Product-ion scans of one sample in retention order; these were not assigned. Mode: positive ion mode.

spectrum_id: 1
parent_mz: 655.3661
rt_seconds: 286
mz: [163.040,201.037,203.053,337.108,339.177,340.183]
y: [6,13,5,14,100,12]

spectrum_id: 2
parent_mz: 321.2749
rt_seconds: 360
mz: [127.073,139.072,209.113,209.151,210.153,321.271]
y: [4,5,6,100,10,10]

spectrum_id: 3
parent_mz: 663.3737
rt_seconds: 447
mz: [307.228,413.176,491.262,492.266,622.024,663.373]
y: [3,5,14,4,9,100]

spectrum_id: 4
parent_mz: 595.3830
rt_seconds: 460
mz: [595.240,595.381]
y: [4,100]

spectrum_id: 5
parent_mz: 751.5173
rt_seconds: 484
mz: [247.201,337.103,338.115,751.522]
y: [4,20,3,100]

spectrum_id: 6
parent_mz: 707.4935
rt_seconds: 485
mz: [291.228,707.493]
y: [2,100]

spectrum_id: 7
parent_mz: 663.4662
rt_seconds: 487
mz: [622.016,663.467]
y: [2,100]

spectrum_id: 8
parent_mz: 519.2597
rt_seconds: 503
mz: [251.050,307.110,363.174,364.172,519.261]
y: [9,5,17,5,100]

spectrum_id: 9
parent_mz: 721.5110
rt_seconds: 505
mz: [519.263,721.510]
y: [5,100]

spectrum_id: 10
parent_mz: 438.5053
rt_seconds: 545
mz: [71.087,438.505]
y: [3,100]

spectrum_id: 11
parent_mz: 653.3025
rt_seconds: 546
mz: [337.108,479.246,503.242,521.262,565.248,566.247,567.248,594.291,607.253,608.255,653.299]
y: [4,4,4,5,100,37,11,5,6,4,56]

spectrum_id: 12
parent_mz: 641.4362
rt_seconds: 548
mz: [303.138,476.220,578.273,610.294,637.270,638.298,639.302,641.435]
y: [9,5,11,8,5,58,12,100]

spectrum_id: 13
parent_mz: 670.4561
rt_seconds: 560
mz: [650.261,667.404,670.456]
y: [5,6,100]

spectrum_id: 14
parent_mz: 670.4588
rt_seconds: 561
mz: [575.513,667.414,668.401,670.458]
y: [4,10,6,100]

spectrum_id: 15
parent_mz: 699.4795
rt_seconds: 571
mz: [599.497,603.533,699.478]
y: [4,4,100]

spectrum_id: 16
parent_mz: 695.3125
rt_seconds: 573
mz: [517.224,518.231,563.269,564.274,607.256,608.246,649.275,650.271,693.461,695.305]
y: [60,30,87,24,88,38,100,29,35,38]

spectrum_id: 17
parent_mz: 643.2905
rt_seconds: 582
mz: [539.250,640.412,640.911,641.410,643.292]
y: [1,13,9,3,100]

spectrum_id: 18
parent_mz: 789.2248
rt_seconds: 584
mz: [184.073,185.081,561.259,561.298,562.287,621.310,622.314,623.314,786.511]
y: [13,2,2,2,3,100,40,9,2]

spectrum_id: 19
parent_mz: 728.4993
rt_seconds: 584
mz: [727.482,727.988,728.370,728.498]
y: [3,3,2,100]

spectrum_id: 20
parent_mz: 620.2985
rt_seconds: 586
mz: [331.957,393.973,413.978,415.976,455.989,457.983,475.995,477.990,540.008,541.005,558.018,561.287,562.291,593.277]
y: [7,19,13,12,19,6,21,40,100,10,35,50,22,8]

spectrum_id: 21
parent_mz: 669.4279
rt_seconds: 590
mz: [311.290,623.920,646.429,646.942,667.404,669.430]
y: [4,5,7,4,12,100]

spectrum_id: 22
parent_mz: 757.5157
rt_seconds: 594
mz: [184.073,755.461,757.521]
y: [23,11,100]

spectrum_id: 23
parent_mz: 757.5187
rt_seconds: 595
mz: [117.092,184.074,447.290,755.453,757.518]
y: [2,12,2,5,100]

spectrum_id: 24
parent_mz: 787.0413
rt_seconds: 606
mz: [184.074,563.379,785.514,787.044]
y: [20,3,5,100]

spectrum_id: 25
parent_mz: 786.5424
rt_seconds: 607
mz: [157.105,184.073,186.121,447.291,505.339,786.542]
y: [2,9,1,2,1,100]

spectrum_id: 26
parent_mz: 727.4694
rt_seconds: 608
mz: [87.044,704.469,704.967,727.472]
y: [3,3,4,100]

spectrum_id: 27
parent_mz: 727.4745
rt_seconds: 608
mz: [475.288,704.468,704.970,705.483,727.472]
y: [2,5,5,2,100]

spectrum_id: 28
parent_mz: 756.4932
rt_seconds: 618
mz: [157.123,184.074,261.221,313.274,314.276,335.255,336.263,475.291,591.365,733.492,734.000,756.493]
y: [2,2,4,11,3,9,2,3,2,5,3,100]

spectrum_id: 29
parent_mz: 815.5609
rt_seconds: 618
mz: [184.076,284.816,331.218,337.105,447.296,563.380,795.538,815.563]
y: [2,1,1,2,2,2,2,100]

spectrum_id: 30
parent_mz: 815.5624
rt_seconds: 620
mz: [157.118,184.075,186.124,337.108,338.111,447.301,563.376,621.425,737.486,815.562]
y: [1,2,1,5,2,3,2,1,1,100]

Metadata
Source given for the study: food metagenome
MS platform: maXis
Study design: Untargeted LC-MS/MS foodomics survey of many different foods (plants, meats, fish, teas, nuts) extracted with ethanol. Each sample is a different food item, so the design is a catalogue of food types rather than an intervention.
Material: carrot top greens, garden
Extract: ethanol
Food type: Carrot_greens
Method: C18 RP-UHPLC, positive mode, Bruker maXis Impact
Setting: food
Data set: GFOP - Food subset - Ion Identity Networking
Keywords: GFOP, Food, FoodOmics, untargeted metabolomics
